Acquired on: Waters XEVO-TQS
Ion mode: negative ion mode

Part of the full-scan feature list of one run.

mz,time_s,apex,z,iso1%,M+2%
420.983,620,1.3e6,-,-,-
297.114,620,1.3e6,-,-,-
266.705,620,1.3e6,-,-,-
77.265,620,1.3e6,-,-,-
498.759,623,2.2e6,-,-,-
338.853,623,1.8e6,-,-,-
150.445,623,1.7e6,-,-,-
421.496,623,1.7e6,-,-,-
576.788,623,1.6e6,-,-,-
157.039,623,1.5e6,-,-,-
241.418,623,1.2e6,-,-,-
325.409,626,2.0e6,-,-,-
226.822,626,1.7e6,-,-,-
399.091,626,1.6e6,-,-,-
399.219,626,1.5e6,-,-,-
253.326,626,1.4e6,-,-,-
196.732,626,1.4e6,-,-,-
252.941,626,1.4e6,-,-,-
253.069,626,1.2e6,-,-,-
421.111,628,2.1e6,-,-,-
452.478,628,2.0e6,-,-,-
293.209,628,1.6e6,-,-,-
254.542,628,1.3e6,-,-,-
453.118,628,1.0e6,-,-,-
479.363,631,3.4e6,-,-,-
293.017,631,1.5e6,-,-,-
420.599,631,1.4e6,-,-,-
284.502,631,1.4e6,-,-,-
576.084,631,1.4e6,-,-,-
280.917,631,1.2e6,-,-,-
632.796,634,2.8e6,-,-,-
604.312,634,2.6e6,-,-,-
425.272,634,2.3e6,-,-,-
311.005,634,2.1e6,-,-,-
252.813,634,1.8e6,-,-,-
452.414,634,1.6e6,-,-,-
338.661,634,1.3e6,-,-,-
422.200,634,1.2e6,-,-,-
242.058,636,2.1e6,-,-,-
480.003,636,2.1e6,-,-,-
269.330,636,1.9e6,-,-,-
576.532,636,1.9e6,-,-,-
421.176,636,1.8e6,-,-,-
293.081,636,1.7e6,-,-,-
281.173,636,1.6e6,-,-,-
296.986,636,1.5e6,-,-,-
281.045,636,1.4e6,-,-,-
226.950,636,1.3e6,-,-,-
453.182,636,1.2e6,-,-,-
479.619,639,3.2e6,-,-,-
631.964,639,3.1e6,-,-,-
266.961,639,3.0e6,-,-,-
421.432,639,2.8e6,-,-,-
253.133,639,2.2e6,-,-,-
478.211,641,9.5e6,-,-,-
477.955,641,8.5e6,-,-,-
498.439,641,2.6e6,-,-,-
179.511,641,2.3e6,-,-,-
141.225,641,1.9e6,-,-,-
227.270,641,1.7e6,-,-,-
480.067,641,1.7e6,-,-,-
269.202,641,1.4e6,-,-,-
310.493,641,1.2e6,-,-,-
424.888,644,1.6e6,-,-,-
604.504,644,1.6e6,-,-,-
339.237,644,1.5e6,-,-,-
631.900,644,1.2e6,-,-,-
604.376,644,9.5e5,-,-,-
450.366,647,9.9e6,-,-,-
478.147,647,8.7e6,-,-,-
479.683,647,2.8e6,-,-,-
180.343,647,2.3e6,-,-,-
480.323,647,2.3e6,-,-,-
632.348,647,2.1e6,-,-,-
451.774,647,1.8e6,-,-,-
179.639,647,1.7e6,-,-,-
452.094,647,1.6e6,-,-,-
267.025,647,1.6e6,-,-,-
449.597,649,4.1e6,-,-,-
284.054,649,3.9e6,-,-,-
252.749,649,2.6e6,-,-,-
452.542,649,2.5e6,-,-,-
311.326,649,2.0e6,-,-,-
284.118,652,3.7e6,-,-,-
576.404,652,2.0e6,-,-,-
632.156,652,1.9e6,-,-,-
227.206,652,1.8e6,-,-,-
227.078,652,1.6e6,-,-,-
180.279,655,2.8e6,-,-,-
452.222,655,2.7e6,-,-,-
240.970,655,2.5e6,-,-,-
480.259,655,2.1e6,-,-,-
576.212,655,1.9e6,-,-,-
199.101,655,1.8e6,-,-,-
154.670,655,1.8e6,-,-,-
450.558,657,9.2e6,-,-,-
450.686,657,6.5e6,-,-,-
451.710,657,3.2e6,-,-,-
116.961,657,2.6e6,-,-,-
255.758,657,2.6e6,-,-,-
